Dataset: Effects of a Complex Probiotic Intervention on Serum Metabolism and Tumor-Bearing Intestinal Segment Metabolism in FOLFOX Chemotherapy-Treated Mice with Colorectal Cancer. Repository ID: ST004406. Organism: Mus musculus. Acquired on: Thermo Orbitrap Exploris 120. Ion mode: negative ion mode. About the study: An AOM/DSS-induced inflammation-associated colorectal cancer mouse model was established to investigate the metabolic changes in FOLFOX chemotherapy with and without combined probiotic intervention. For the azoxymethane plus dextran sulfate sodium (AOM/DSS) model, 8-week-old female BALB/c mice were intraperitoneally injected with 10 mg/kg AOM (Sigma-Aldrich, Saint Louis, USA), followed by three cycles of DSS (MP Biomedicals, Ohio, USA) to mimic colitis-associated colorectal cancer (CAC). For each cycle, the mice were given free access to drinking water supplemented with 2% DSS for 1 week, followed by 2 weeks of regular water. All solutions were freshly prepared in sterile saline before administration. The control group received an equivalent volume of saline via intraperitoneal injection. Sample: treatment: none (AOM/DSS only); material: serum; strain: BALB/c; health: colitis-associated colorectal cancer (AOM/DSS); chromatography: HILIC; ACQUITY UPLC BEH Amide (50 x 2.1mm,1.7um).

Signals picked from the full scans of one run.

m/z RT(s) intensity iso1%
761.579 30 1.9e6 49
256.966 30 1.3e6 -
258.963 30 1.3e6 -
473.362 30 7.6e5 26
125.035 30 5.3e5 -
496.272 30 4.8e5 -
154.947 30 3.4e5 -
228.953 30 3.3e5 -
451.378 30 3.1e5 -
871.688 31 1.6e6 54
819.551 31 1.2e6 -
207.050 31 9.3e5 -
217.002 31 9.0e5 -
314.241 31 6.9e5 -
531.298 31 6.1e5 -
119.016 31 4.8e5 -
768.530 31 4.3e5 -
794.548 31 3.8e5 -
926.607 31 3.1e5 -
169.849 31 2.6e5 -
167.851 31 2.5e5 -
903.548 31 2.4e5 -
90.955 31 2.3e5 -
208.064 31 2.0e5 -
210.007 31 1.8e5 -
155.001 32 1.1e6 -
156.990 32 7.1e5 -
295.154 32 5.6e5 -
227.164 32 4.7e5 -
789.609 32 3.7e5 -
783.517 32 2.8e5 -
880.642 32 1.9e6 46
151.051 32 1.6e6 -
164.035 32 7.9e5 -
255.046 32 6.2e5 -
912.508 32 4.7e5 -
793.579 32 2.5e5 -
895.577 33 1.8e6 60
147.029 33 1.1e6 -
855.628 33 6.8e5 -
227.128 33 5.6e5 -
211.071 33 5.4e5 -
327.107 33 4.4e5 -
241.144 33 3.2e5 -
505.278 33 3.0e5 -
223.027 33 3.0e5 -
151.948 33 2.9e5 -
235.973 33 2.0e5 -
788.557 34 9.8e5 64
833.619 34 7.1e5 -
967.597 34 6.2e5 -
293.087 34 6.1e5 -
254.175 34 6.0e5 -
89.175 34 5.1e5 -
365.180 34 4.9e5 -
798.541 34 4.0e5 -
187.097 34 3.4e5 -
431.190 34 3.4e5 -
563.429 34 3.0e5 -
91.055 34 2.2e5 -
545.419 34 2.0e5 -
577.481 34 1.9e6 35
926.569 34 1.9e6 33
952.587 34 1.9e6 54
770.509 34 1.5e6 58
954.602 34 1.3e6 64
764.556 34 1.2e6 45
86.172 34 1.2e6 -
744.494 34 1.1e6 -
956.617 34 1.0e6 48
83.505 34 9.5e5 -
523.253 34 7.9e5 -
862.555 34 7.5e5 -
758.509 34 7.3e5 47
943.599 34 6.3e5 -
365.195 34 5.4e5 -
593.476 34 5.2e5 -
834.633 34 5.2e5 -
85.836 34 5.1e5 -
89.399 34 4.6e5 -
573.450 34 4.4e5 -
86.620 34 3.2e5 -
762.542 35 1.7e6 -
83.057 35 1.6e6 -
734.509 35 1.6e6 42
575.466 35 1.4e6 41
86.284 35 1.2e6 -
83.170 35 1.1e6 -
579.496 35 9.1e5 42
786.503 35 8.9e5 49
958.640 35 7.8e5 49
939.567 35 7.1e5 -
86.508 35 6.0e5 -
83.281 35 6.0e5 -
86.396 35 5.7e5 -
201.112 35 5.6e5 -
86.732 35 4.9e5 -
529.329 35 4.9e5 -
535.398 35 4.7e5 -
547.434 35 4.6e5 -
194.048 35 4.6e5 -
262.144 35 4.3e5 -
336.147 35 4.3e5 -
605.404 35 3.7e5 -
536.402 35 2.7e5 -
708.494 36 1.5e6 -
93.621 36 1.4e6 -
718.478 36 1.2e6 47
267.071 36 8.1e5 -
93.733 36 7.6e5 -
265.107 36 4.6e5 -
83.729 36 3.1e5 -
712.525 36 1.8e6 -
301.103 36 1.1e6 -
710.509 36 9.7e5 -
904.588 36 9.4e5 -
694.479 36 8.9e5 -
339.107 36 8.4e5 -
85.171 36 7.0e5 -
397.331 36 7.0e5 -
80.503 36 4.6e5 -
91.066 37 1.5e6 -
799.557 37 1.2e6 -
204.145 37 3.9e5 -
465.356 37 3.3e5 -
240.159 38 1.2e6 -
791.565 38 9.7e5 -
343.102 38 8.7e5 -
796.546 38 4.0e5 -
241.071 38 3.2e5 -
277.216 38 1.9e6 -
266.139 38 1.7e6 -
458.282 38 1.6e6 -
906.605 38 1.6e6 38
228.159 38 1.4e6 -
117.070 38 1.3e6 -
519.404 38 1.3e6 30
876.556 38 1.3e6 56
672.495 38 1.3e6 -
684.494 38 1.3e6 36
82.504 38 1.3e6 -
696.493 38 1.3e6 -
166.050 38 1.3e6 -
142.060 38 1.2e6 -
713.529 38 1.1e6 -
783.604 38 1.1e6 -
686.510 38 1.0e6 -
163.039 38 1.0e6 -
670.478 38 9.2e5 -
770.566 38 9.2e5 55
505.279 38 9.1e5 -
145.050 38 9.0e5 -
756.550 38 8.8e5 46
161.998 38 8.7e5 -
944.581 38 7.9e5 -
793.534 38 7.5e5 73
784.619 38 6.9e5 51
82.616 38 6.8e5 -
305.247 38 6.8e5 -
239.128 38 6.7e5 -
712.489 38 6.5e5 -
88.064 38 6.5e5 -
77.612 38 6.4e5 -
905.590 38 5.9e5 -
711.513 38 5.7e5 -
80.951 38 5.4e5 -
82.056 38 5.4e5 -
86.024 38 5.4e5 -
891.568 38 5.2e5 -
80.727 38 4.7e5 -
224.128 38 4.4e5 -
736.488 38 4.3e5 -
77.836 38 4.1e5 -
250.144 38 3.8e5 -
77.724 38 3.5e5 -
537.414 38 3.3e5 -
136.040 38 3.2e5 -
959.596 38 3.1e5 -
88.175 38 3.0e5 -
212.001 38 2.6e5 -
252.159 39 1.7e6 -
285.206 39 1.7e6 -
507.222 39 1.6e6 29
287.222 39 1.4e6 -
331.190 39 1.4e6 -
892.553 39 1.3e6 -
509.238 39 1.3e6 35
335.221 39 9.5e5 -
227.201 39 9.2e5 -
521.419 39 8.6e5 43
79.390 39 8.3e5 -
389.268 39 7.5e5 -
309.279 39 7.4e5 -
916.561 39 7.3e5 39
894.564 39 7.1e5 -
161.045 39 6.6e5 -
512.268 39 6.5e5 -
329.232 39 6.3e5 -
287.007 39 6.3e5 -
351.217 39 5.7e5 -
